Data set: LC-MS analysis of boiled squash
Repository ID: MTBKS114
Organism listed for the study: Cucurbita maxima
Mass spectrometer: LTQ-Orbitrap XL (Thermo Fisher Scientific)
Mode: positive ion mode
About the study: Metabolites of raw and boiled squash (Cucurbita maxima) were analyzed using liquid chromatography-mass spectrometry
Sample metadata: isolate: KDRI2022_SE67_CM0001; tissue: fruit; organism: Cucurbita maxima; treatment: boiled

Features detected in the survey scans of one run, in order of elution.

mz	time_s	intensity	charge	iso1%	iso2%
489.829	320	8.7e4	-	-	-
618.673	320	8.5e4	-	-	-
573.790	320	6.2e4	-	-	-
800.572	322	5.9e5	1	28	73
884.534	322	4.5e5	-	-	-
886.532	322	4.3e5	-	-	-
968.495	322	2.8e5	1	29	105
240.082	322	1.8e5	-	-	-
552.684	322	1.6e5	-	-	-
720.606	322	1.5e5	-	-	-
888.528	322	1.5e5	-	-	-
636.645	322	1.5e5	-	-	-
759.590	322	1.5e5	-	-	-
804.567	322	1.5e5	-	-	-
209.105	322	1.3e5	-	-	-
784.598	322	1.2e5	-	-	-
843.552	322	1.1e5	-	-	-
868.560	322	1.0e5	-	-	-
1056.453	322	9.6e4	-	-	-
702.635	322	9.3e4	-	-	-
786.596	322	8.9e4	-	-	-
870.558	322	7.3e4	-	-	-
1054.454	323	2.8e5	-	-	-
1052.457	323	2.6e5	-	-	-
1138.416	323	1.9e5	-	-	-
756.612	323	1.8e5	1	54	-
714.632	323	1.8e5	1	47	-
630.670	323	1.7e5	1	53	-
1136.418	323	1.7e5	-	-	-
672.651	323	1.4e5	1	48	-
883.554	323	1.3e5	-	-	-
755.613	323	1.2e5	-	-	-
972.490	323	1.2e5	-	-	-
629.671	323	1.2e5	-	-	-
799.592	323	1.2e5	-	-	-
671.652	323	1.0e5	-	-	-
706.645	323	1.0e5	-	-	-
1036.483	323	8.5e4	-	-	-
1140.415	323	8.3e4	-	-	-
1038.481	323	7.7e4	-	-	-
952.521	323	7.5e4	-	-	-
967.517	323	7.4e4	-	-	-
442.796	325	5.3e5	-	-	-
358.835	325	4.9e5	-	-	-
526.757	325	4.9e5	-	-	-
190.912	325	4.5e5	-	-	-
122.922	325	3.7e5	-	-	-
610.719	325	3.4e5	-	-	-
122.926	325	3.2e5	-	-	-
694.680	325	3.1e5	-	-	-
778.642	325	2.9e5	-	-	-
862.603	325	2.6e5	-	-	-
528.755	325	2.1e5	-	-	-
696.678	325	2.0e5	-	-	-
946.565	325	1.8e5	-	-	-
612.717	325	1.8e5	-	-	-
780.640	325	1.7e5	-	-	-
840.574	325	1.6e5	1	75	-
444.794	325	1.5e5	-	-	-
948.563	325	1.5e5	-	-	-
276.871	325	1.4e5	-	-	-
360.833	325	1.4e5	-	-	-
924.537	325	1.3e5	-	-	-
156.150	325	1.2e5	-	-	-
122.928	325	1.2e5	-	-	-
206.891	325	1.1e5	-	-	-
797.594	325	1.1e5	-	-	-
290.839	325	1.0e5	-	-	-
290.855	325	1.0e5	-	-	-
192.910	325	6.3e4	-	-	-
1046.500	326	5.5e5	-	-	-
753.634	326	4.6e5	1	61	-
294.843	326	4.5e5	-	-	-
882.573	326	4.0e5	-	-	-
462.766	326	3.9e5	-	-	-
651.795	326	3.8e5	-	-	-
798.612	326	3.8e5	-	-	-
838.595	326	3.8e5	-	-	-
1132.460	326	3.6e5	-	-	-
714.650	326	3.5e5	-	-	-
921.557	326	3.3e5	1	80	-
483.872	326	3.2e5	-	-	-
752.635	326	3.1e5	-	-	-
630.689	326	3.0e5	-	-	-
399.911	326	3.0e5	-	-	-
1130.462	326	3.0e5	-	-	-
567.834	326	2.7e5	-	-	-
1050.496	326	2.7e5	-	-	-
735.757	326	1.9e5	-	-	-
864.601	326	1.9e5	-	-	-
210.882	326	1.9e5	-	-	-
669.673	326	1.9e5	1	58	-
819.718	326	1.6e5	-	-	-
378.805	326	1.5e5	-	-	-
1030.526	326	1.5e5	-	-	-
569.832	326	1.3e5	-	-	-
126.921	326	1.2e5	-	-	-
401.909	326	9.3e4	-	-	-
317.948	326	8.8e4	-	-	-
188.176	326	6.7e4	-	-	-
